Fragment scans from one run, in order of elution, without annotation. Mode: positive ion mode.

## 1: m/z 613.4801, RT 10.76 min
175.035 Th, 2
181.088 Th, 2
247.243 Th, 2
282.274 Th, 3
327.119 Th, 2
329.161 Th, 3
361.195 Th, 3
422.194 Th, 2
527.364 Th, 2
613.480 Th, 100

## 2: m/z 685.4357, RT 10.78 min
193.087 Th, 2
209.076 Th, 3
210.184 Th, 2
221.114 Th, 2
235.134 Th, 3
279.119 Th, 2
295.120 Th, 2
341.954 Th, 2
362.863 Th, 2
685.434 Th, 100

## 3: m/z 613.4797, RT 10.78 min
137.051 Th, 4
157.990 Th, 4
177.049 Th, 4
209.093 Th, 4
325.165 Th, 4
333.152 Th, 5
363.210 Th, 5
425.755 Th, 4
573.399 Th, 4
613.479 Th, 100

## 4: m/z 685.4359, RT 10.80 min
123.045 Th, 2
175.034 Th, 2
197.080 Th, 3
232.118 Th, 2
235.131 Th, 2
311.141 Th, 3
367.164 Th, 2
399.278 Th, 2
535.310 Th, 2
685.433 Th, 100

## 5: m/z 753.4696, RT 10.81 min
103.014 Th, 7
198.974 Th, 100
214.006 Th, 8
216.985 Th, 21
253.106 Th, 8
299.109 Th, 8
369.168 Th, 7
394.308 Th, 8
525.262 Th, 8
685.443 Th, 9

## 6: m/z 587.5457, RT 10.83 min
223.094 Th, 6
251.089 Th, 7
284.228 Th, 6
284.294 Th, 100
285.295 Th, 29
286.300 Th, 8
300.292 Th, 8
585.286 Th, 6
585.522 Th, 6
587.544 Th, 58

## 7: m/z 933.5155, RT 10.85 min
176.071 Th, 7
181.086 Th, 7
199.015 Th, 6
216.987 Th, 6
226.953 Th, 11
238.125 Th, 7
287.079 Th, 7
401.155 Th, 8
687.057 Th, 7
933.515 Th, 100

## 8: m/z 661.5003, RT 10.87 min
159.044 Th, 4
211.095 Th, 5
233.132 Th, 5
249.096 Th, 5
301.169 Th, 4
336.196 Th, 4
439.198 Th, 5
495.259 Th, 11
591.483 Th, 4
661.501 Th, 100

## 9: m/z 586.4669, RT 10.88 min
282.277 Th, 8
283.280 Th, 8
284.294 Th, 100
285.299 Th, 23
299.146 Th, 6
300.298 Th, 9
311.294 Th, 16
328.327 Th, 8
584.569 Th, 9
586.462 Th, 49

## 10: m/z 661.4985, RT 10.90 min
177.092 Th, 1
241.995 Th, 1
319.184 Th, 2
409.176 Th, 1
409.211 Th, 4
410.222 Th, 2
445.252 Th, 1
495.264 Th, 3
552.340 Th, 1
661.501 Th, 100

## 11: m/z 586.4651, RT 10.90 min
97.073 Th, 5
197.066 Th, 5
237.102 Th, 5
256.260 Th, 5
284.289 Th, 100
285.297 Th, 14
300.293 Th, 5
584.499 Th, 5
584.560 Th, 9
586.460 Th, 26

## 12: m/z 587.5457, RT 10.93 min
137.061 Th, 6
181.077 Th, 5
251.090 Th, 5
275.121 Th, 4
284.290 Th, 100
285.043 Th, 5
285.298 Th, 27
289.147 Th, 5
585.563 Th, 6
587.546 Th, 54

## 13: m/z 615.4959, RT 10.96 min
207.176 Th, 2
259.886 Th, 2
273.070 Th, 2
295.090 Th, 2
344.216 Th, 2
457.361 Th, 3
501.355 Th, 3
529.389 Th, 5
613.507 Th, 3
615.496 Th, 100

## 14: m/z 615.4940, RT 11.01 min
124.093 Th, 4
181.056 Th, 5
235.987 Th, 5
236.128 Th, 5
254.175 Th, 4
341.045 Th, 4
354.054 Th, 5
613.426 Th, 6
613.562 Th, 4
615.492 Th, 100

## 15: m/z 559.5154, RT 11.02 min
105.074 Th, 5
135.006 Th, 5
191.067 Th, 6
256.263 Th, 9
300.289 Th, 12
312.193 Th, 5
343.214 Th, 7
357.197 Th, 5
557.485 Th, 5
559.517 Th, 100

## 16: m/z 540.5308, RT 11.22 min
135.008 Th, 9
256.261 Th, 100
257.266 Th, 13
282.280 Th, 31
283.259 Th, 19
284.295 Th, 28
311.292 Th, 58
312.297 Th, 19
499.265 Th, 9
540.529 Th, 39

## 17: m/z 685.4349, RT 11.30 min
121.105 Th, 2
165.016 Th, 2
175.035 Th, 2
214.052 Th, 2
235.127 Th, 3
249.102 Th, 2
326.092 Th, 2
459.286 Th, 2
683.594 Th, 2
685.430 Th, 100

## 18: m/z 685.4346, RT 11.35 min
197.085 Th, 3
219.998 Th, 3
267.119 Th, 3
269.034 Th, 2
320.100 Th, 2
349.156 Th, 2
373.150 Th, 2
406.330 Th, 2
625.428 Th, 2
685.434 Th, 100

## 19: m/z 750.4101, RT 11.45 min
175.038 Th, 3
198.975 Th, 7
226.951 Th, 3
654.326 Th, 2
693.348 Th, 2
709.267 Th, 3
709.378 Th, 100
710.380 Th, 34
711.379 Th, 36
712.384 Th, 16

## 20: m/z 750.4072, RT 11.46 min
198.975 Th, 2
693.348 Th, 3
694.351 Th, 1
695.350 Th, 2
709.380 Th, 100
710.385 Th, 46
711.379 Th, 53
712.385 Th, 15
713.381 Th, 3
750.415 Th, 1

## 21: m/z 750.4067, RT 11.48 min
693.350 Th, 2
694.349 Th, 1
695.349 Th, 1
709.380 Th, 100
710.384 Th, 46
711.381 Th, 50
712.383 Th, 16
713.387 Th, 3
750.404 Th, 1

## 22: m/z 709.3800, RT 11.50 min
283.121 Th, 9
415.210 Th, 8
551.318 Th, 19
552.316 Th, 8
607.383 Th, 13
608.346 Th, 6
608.398 Th, 8
693.351 Th, 7
694.352 Th, 11
709.377 Th, 100

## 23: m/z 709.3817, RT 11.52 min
138.071 Th, 4
153.054 Th, 6
164.120 Th, 5
223.211 Th, 4
226.949 Th, 6
495.273 Th, 5
551.335 Th, 5
694.331 Th, 4
695.365 Th, 5
709.384 Th, 100

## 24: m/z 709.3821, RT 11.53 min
95.090 Th, 7
176.066 Th, 6
311.297 Th, 7
363.176 Th, 8
407.178 Th, 6
439.206 Th, 6
551.326 Th, 14
693.343 Th, 11
707.178 Th, 8
709.381 Th, 100

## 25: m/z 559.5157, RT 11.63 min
123.046 Th, 10
124.138 Th, 7
158.965 Th, 6
163.073 Th, 6
248.175 Th, 6
256.266 Th, 7
283.264 Th, 10
300.286 Th, 8
376.333 Th, 7
559.521 Th, 100

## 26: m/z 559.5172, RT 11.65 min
193.988 Th, 6
194.982 Th, 7
195.092 Th, 6
256.268 Th, 8
283.263 Th, 6
359.216 Th, 7
422.348 Th, 6
423.141 Th, 6
497.233 Th, 6
559.514 Th, 100

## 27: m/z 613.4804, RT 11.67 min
212.096 Th, 5
226.953 Th, 5
282.279 Th, 12
283.284 Th, 7
310.313 Th, 16
327.336 Th, 7
328.343 Th, 5
361.184 Th, 7
418.238 Th, 6
613.477 Th, 100

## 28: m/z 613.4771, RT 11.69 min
176.066 Th, 3
213.009 Th, 4
245.109 Th, 4
282.278 Th, 8
299.307 Th, 3
310.311 Th, 7
311.309 Th, 4
361.199 Th, 4
362.204 Th, 3
613.479 Th, 100

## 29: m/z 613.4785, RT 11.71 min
124.086 Th, 3
175.027 Th, 3
176.069 Th, 4
181.045 Th, 3
251.089 Th, 3
282.278 Th, 4
283.271 Th, 5
310.315 Th, 3
361.200 Th, 4
613.482 Th, 100

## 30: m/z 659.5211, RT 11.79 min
123.046 Th, 12
175.038 Th, 8
181.082 Th, 8
189.055 Th, 7
193.084 Th, 7
369.109 Th, 10
551.329 Th, 9
573.414 Th, 25
589.565 Th, 8
659.517 Th, 100

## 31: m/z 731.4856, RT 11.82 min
161.028 Th, 5
172.978 Th, 5
194.978 Th, 11
195.003 Th, 100
195.997 Th, 6
226.928 Th, 5
231.068 Th, 5
537.475 Th, 13
538.497 Th, 11
688.430 Th, 6

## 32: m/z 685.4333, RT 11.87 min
137.058 Th, 7
158.967 Th, 5
162.044 Th, 4
164.076 Th, 5
184.889 Th, 9
197.082 Th, 6
327.069 Th, 6
385.180 Th, 5
571.089 Th, 4
685.430 Th, 100

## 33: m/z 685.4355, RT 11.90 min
193.086 Th, 7
195.099 Th, 7
236.878 Th, 5
237.063 Th, 5
251.128 Th, 5
253.103 Th, 7
409.188 Th, 5
411.202 Th, 6
564.273 Th, 4
685.434 Th, 100

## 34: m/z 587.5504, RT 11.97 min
102.101 Th, 4
177.017 Th, 5
237.100 Th, 4
284.295 Th, 52
285.298 Th, 16
311.292 Th, 4
318.251 Th, 4
531.390 Th, 4
585.566 Th, 4
587.552 Th, 100

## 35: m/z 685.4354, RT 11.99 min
123.044 Th, 6
181.087 Th, 6
191.019 Th, 7
211.089 Th, 8
213.021 Th, 7
251.083 Th, 5
301.217 Th, 9
619.523 Th, 60
620.527 Th, 22
685.434 Th, 100

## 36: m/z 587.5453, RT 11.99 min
158.963 Th, 7
221.113 Th, 6
239.098 Th, 6
256.265 Th, 7
284.295 Th, 100
285.301 Th, 17
300.297 Th, 15
315.190 Th, 6
519.303 Th, 5
587.550 Th, 94

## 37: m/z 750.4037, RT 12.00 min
195.012 Th, 14
198.975 Th, 52
209.075 Th, 9
237.111 Th, 8
357.208 Th, 9
709.386 Th, 100
710.383 Th, 50
711.380 Th, 42
712.384 Th, 11
713.381 Th, 9

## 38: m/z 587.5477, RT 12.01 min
102.091 Th, 4
181.083 Th, 5
284.262 Th, 8
284.294 Th, 73
285.270 Th, 7
285.300 Th, 7
302.290 Th, 5
585.419 Th, 5
585.580 Th, 10
587.545 Th, 100

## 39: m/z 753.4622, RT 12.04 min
198.974 Th, 100
199.974 Th, 8
216.987 Th, 11
301.207 Th, 7
410.200 Th, 7
694.349 Th, 10
709.378 Th, 46
710.389 Th, 36
711.385 Th, 46
712.379 Th, 18

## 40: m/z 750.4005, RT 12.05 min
176.070 Th, 11
195.005 Th, 12
197.011 Th, 8
198.976 Th, 32
216.990 Th, 15
381.192 Th, 10
709.378 Th, 100
710.384 Th, 36
711.374 Th, 29
712.379 Th, 29

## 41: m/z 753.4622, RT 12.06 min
198.976 Th, 100
199.980 Th, 9
216.985 Th, 21
497.202 Th, 8
619.528 Th, 9
709.382 Th, 29
710.380 Th, 33
711.382 Th, 40
712.387 Th, 15
753.462 Th, 55

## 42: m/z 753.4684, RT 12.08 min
198.946 Th, 10
198.975 Th, 100
216.984 Th, 25
475.240 Th, 13
619.514 Th, 11
709.381 Th, 27
710.382 Th, 36
711.380 Th, 37
712.383 Th, 12
753.468 Th, 65

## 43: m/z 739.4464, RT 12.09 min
176.996 Th, 13
198.976 Th, 100
216.987 Th, 11
226.953 Th, 10
351.173 Th, 8
391.133 Th, 9
483.221 Th, 9
736.498 Th, 10
737.359 Th, 9
739.449 Th, 53

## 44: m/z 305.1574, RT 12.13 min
112.052 Th, 6
212.222 Th, 6
212.245 Th, 5
219.028 Th, 6
245.037 Th, 5
250.061 Th, 6
270.996 Th, 6
283.009 Th, 6
303.139 Th, 12
305.156 Th, 100

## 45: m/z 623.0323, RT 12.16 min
331.954 Th, 18
393.965 Th, 25
413.979 Th, 13
415.971 Th, 19
455.986 Th, 17
475.990 Th, 22
477.991 Th, 38
540.003 Th, 96
558.016 Th, 26
623.032 Th, 100

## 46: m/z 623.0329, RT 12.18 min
351.961 Th, 16
393.971 Th, 31
413.971 Th, 18
415.969 Th, 19
455.987 Th, 18
475.992 Th, 24
477.989 Th, 41
540.008 Th, 100
558.016 Th, 32
623.030 Th, 88

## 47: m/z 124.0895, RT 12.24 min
106.069 Th, 2
106.988 Th, 2
107.062 Th, 11
120.079 Th, 4
121.075 Th, 3
121.087 Th, 3
122.099 Th, 5
124.090 Th, 100

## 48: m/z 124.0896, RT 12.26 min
107.061 Th, 8
122.105 Th, 9
124.089 Th, 100

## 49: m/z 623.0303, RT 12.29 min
331.954 Th, 20
393.972 Th, 29
413.975 Th, 16
415.972 Th, 20
455.988 Th, 18
475.990 Th, 24
477.987 Th, 44
540.005 Th, 100
558.017 Th, 43
623.031 Th, 96

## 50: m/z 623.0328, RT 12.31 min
331.953 Th, 13
393.970 Th, 23
413.976 Th, 14
415.973 Th, 16
455.987 Th, 21
475.992 Th, 26
477.990 Th, 37
540.005 Th, 100
558.015 Th, 29
623.031 Th, 94

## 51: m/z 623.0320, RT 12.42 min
393.971 Th, 23
413.975 Th, 18
415.971 Th, 13
455.986 Th, 18
475.991 Th, 23
477.989 Th, 38
540.006 Th, 100
541.008 Th, 12
558.016 Th, 26
623.030 Th, 88

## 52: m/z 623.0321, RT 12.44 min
331.953 Th, 13
393.970 Th, 24
413.977 Th, 16
455.986 Th, 21
475.993 Th, 24
477.989 Th, 43
540.005 Th, 100
541.008 Th, 14
558.016 Th, 35
623.031 Th, 90

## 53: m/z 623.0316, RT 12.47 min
331.953 Th, 12
393.970 Th, 26
413.977 Th, 16
415.971 Th, 15
455.986 Th, 23
475.992 Th, 23
477.988 Th, 42
540.006 Th, 100
558.016 Th, 33
623.033 Th, 87

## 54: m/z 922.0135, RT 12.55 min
174.995 Th, 3
214.866 Th, 3
250.939 Th, 4
266.917 Th, 8
282.880 Th, 7
472.660 Th, 3
622.028 Th, 14
705.977 Th, 7
894.779 Th, 3
922.015 Th, 100

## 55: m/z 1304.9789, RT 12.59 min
582.017 Th, 10
602.020 Th, 9
681.958 Th, 14
683.952 Th, 33
685.951 Th, 12
701.963 Th, 100
702.964 Th, 14
703.962 Th, 36
704.966 Th, 6
711.955 Th, 11

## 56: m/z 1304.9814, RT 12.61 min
582.016 Th, 11
602.021 Th, 9
681.957 Th, 15
683.955 Th, 30
685.957 Th, 11
701.964 Th, 100
702.966 Th, 16
703.962 Th, 46
711.957 Th, 12
713.955 Th, 7

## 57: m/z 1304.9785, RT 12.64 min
582.018 Th, 12
602.026 Th, 6
681.959 Th, 12
683.947 Th, 32
685.948 Th, 14
701.961 Th, 100
702.970 Th, 15
703.963 Th, 44
704.967 Th, 8
711.957 Th, 11

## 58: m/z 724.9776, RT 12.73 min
582.013 Th, 10
602.019 Th, 20
637.931 Th, 9
681.955 Th, 33
683.957 Th, 19
685.946 Th, 15
701.964 Th, 100
702.978 Th, 11
703.964 Th, 53
704.974 Th, 9

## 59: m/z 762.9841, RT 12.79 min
477.982 Th, 20
540.004 Th, 55
602.023 Th, 38
622.038 Th, 17
677.968 Th, 79
695.975 Th, 96
721.958 Th, 49
722.955 Th, 23
739.964 Th, 100
740.976 Th, 18

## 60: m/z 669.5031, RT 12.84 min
127.992 Th, 3
200.893 Th, 4
266.913 Th, 4
539.933 Th, 5
540.007 Th, 13
602.027 Th, 11
622.029 Th, 100
623.028 Th, 16
641.484 Th, 4
651.028 Th, 5

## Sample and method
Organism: Bacillus subtilis
Acquired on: maXis
Sample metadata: strain: EA-CB0015; genotype: morphotype ML
Project: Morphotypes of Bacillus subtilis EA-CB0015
